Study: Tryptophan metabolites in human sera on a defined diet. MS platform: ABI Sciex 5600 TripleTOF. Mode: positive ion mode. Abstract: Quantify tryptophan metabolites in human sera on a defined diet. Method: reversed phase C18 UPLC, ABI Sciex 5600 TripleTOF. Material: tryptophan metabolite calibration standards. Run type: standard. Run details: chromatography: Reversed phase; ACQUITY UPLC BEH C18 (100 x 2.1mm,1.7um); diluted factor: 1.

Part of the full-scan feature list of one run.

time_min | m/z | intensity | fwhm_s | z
19.24 | 138.141 | 6.9e1 | 23 | -
19.24 | 171.164 | 6.8e1 | 34 | -
19.24 | 189.074 | 6.2e1 | 21 | -
19.24 | 123.054 | 4.6e1 | 23 | -
19.24 | 171.083 | 4.6e1 | 14 | -
19.28 | 110.018 | 2.1e2 | 25 | -
19.28 | 94.073 | 1.3e2 | 34 | -
19.28 | 82.020 | 1.2e2 | 39 | -
19.28 | 91.021 | 1.1e2 | 25 | -
19.28 | 84.952 | 9.2e1 | 28 | -
19.28 | 110.986 | 4.6e1 | 25 | -
19.32 | 138.993 | 1.9e2 | 23 | -
19.36 | 90.514 | 2.2e2 | 21 | -
19.36 | 182.981 | 1.7e2 | 30 | -
19.36 | 137.978 | 1.5e2 | 41 | -
19.36 | 102.099 | 1.1e2 | 25 | -
19.36 | 85.002 | 1.1e2 | 16 | -
19.36 | 151.127 | 1.0e2 | 37 | -
19.36 | 150.999 | 8.4e1 | 18 | -
19.36 | 67.939 | 7.8e1 | 16 | -
19.36 | 137.074 | 7.7e1 | 51 | -
19.36 | 141.996 | 6.5e1 | 48 | -
19.36 | 191.954 | 6.4e1 | 18 | -
19.36 | 134.084 | 5.8e1 | 14 | -
19.36 | 113.045 | 5.7e1 | 18 | -
19.36 | 57.937 | 5.0e1 | 23 | -
19.36 | 75.050 | 4.5e1 | 16 | -
19.40 | 172.012 | 2.2e2 | 28 | -
19.40 | 95.961 | 2.1e2 | 12 | -
19.40 | 149.108 | 1.9e2 | 12 | -
19.40 | 70.997 | 1.9e2 | 32 | -
19.40 | 145.968 | 1.8e2 | 14 | -
19.40 | 85.948 | 1.7e2 | 37 | -
19.40 | 234.117 | 1.6e2 | 9 | -
19.40 | 105.963 | 1.4e2 | 32 | -
19.40 | 170.115 | 1.4e2 | 21 | -
19.40 | 140.001 | 1.3e2 | 14 | -
19.40 | 196.937 | 1.3e2 | 11 | -
19.40 | 86.067 | 1.2e2 | 16 | -
19.40 | 95.094 | 1.2e2 | 37 | -
19.40 | 129.064 | 1.1e2 | 14 | -
19.40 | 101.069 | 1.1e2 | 16 | -
19.40 | 192.958 | 1.0e2 | 14 | -
19.40 | 121.076 | 9.9e1 | 12 | -
19.40 | 106.014 | 9.2e1 | 9 | -
19.40 | 72.085 | 8.3e1 | 16 | -
19.40 | 135.056 | 7.8e1 | 16 | -
19.40 | 80.946 | 7.4e1 | 21 | -
19.44 | 187.079 | 1.3e2 | 30 | -
19.44 | 247.922 | 8.7e1 | 30 | -
19.44 | 127.986 | 6.8e1 | 30 | -
19.44 | 153.071 | 5.9e1 | 21 | -
19.44 | 133.041 | 5.4e1 | 21 | -
19.44 | 114.066 | 4.9e1 | 18 | -
19.51 | 125.976 | 1.9e2 | 18 | -
19.51 | 145.050 | 1.8e2 | 21 | -
19.51 | 336.172 | 1.4e2 | 16 | -
19.51 | 155.986 | 9.7e1 | 16 | -
19.51 | 182.007 | 8.5e1 | 30 | -
19.51 | 141.083 | 7.2e1 | 34 | -
19.51 | 89.515 | 6.7e1 | 16 | -
19.51 | 144.079 | 6.0e1 | 23 | -
19.51 | 123.975 | 5.8e1 | 21 | -
19.51 | 151.090 | 5.7e1 | 28 | -
19.51 | 143.120 | 5.2e1 | 21 | -
19.55 | 223.194 | 2.0e2 | 14 | -
19.55 | 121.035 | 1.2e2 | 11 | -
19.55 | 147.127 | 1.1e2 | 39 | -
19.55 | 113.117 | 1.1e2 | 23 | -
19.55 | 116.938 | 9.1e1 | 21 | -
19.55 | 109.086 | 8.8e1 | 14 | -
19.55 | 153.142 | 8.8e1 | 39 | -
19.55 | 100.119 | 8.4e1 | 11 | -
19.55 | 158.131 | 6.5e1 | 34 | -
19.55 | 367.346 | 5.8e1 | 23 | -
19.59 | 122.030 | 5.1e1 | 18 | -
19.63 | 253.208 | 2.2e2 | 34 | -
19.63 | 104.968 | 2.2e2 | 14 | -
19.63 | 220.137 | 2.2e2 | 44 | -
19.63 | 191.957 | 2.0e2 | 18 | -
19.63 | 200.095 | 1.9e2 | 16 | -
19.63 | 119.039 | 1.4e2 | 9 | -
19.63 | 176.992 | 1.4e2 | 18 | -
19.63 | 131.963 | 1.3e2 | 25 | -
19.63 | 301.181 | 1.1e2 | 18 | -
19.63 | 139.006 | 9.1e1 | 9 | -
19.63 | 166.916 | 9.0e1 | 23 | -
19.63 | 226.935 | 8.8e1 | 14 | -
19.63 | 88.020 | 7.9e1 | 18 | -
19.63 | 177.073 | 7.8e1 | 21 | -
19.63 | 162.068 | 7.5e1 | 21 | -
19.63 | 268.138 | 7.2e1 | 18 | -
19.63 | 195.969 | 7.2e1 | 18 | -
19.63 | 98.457 | 6.9e1 | 21 | -
19.67 | 144.996 | 7.7e1 | 25 | -
19.82 | 105.944 | 7.5e1 | 9 | -
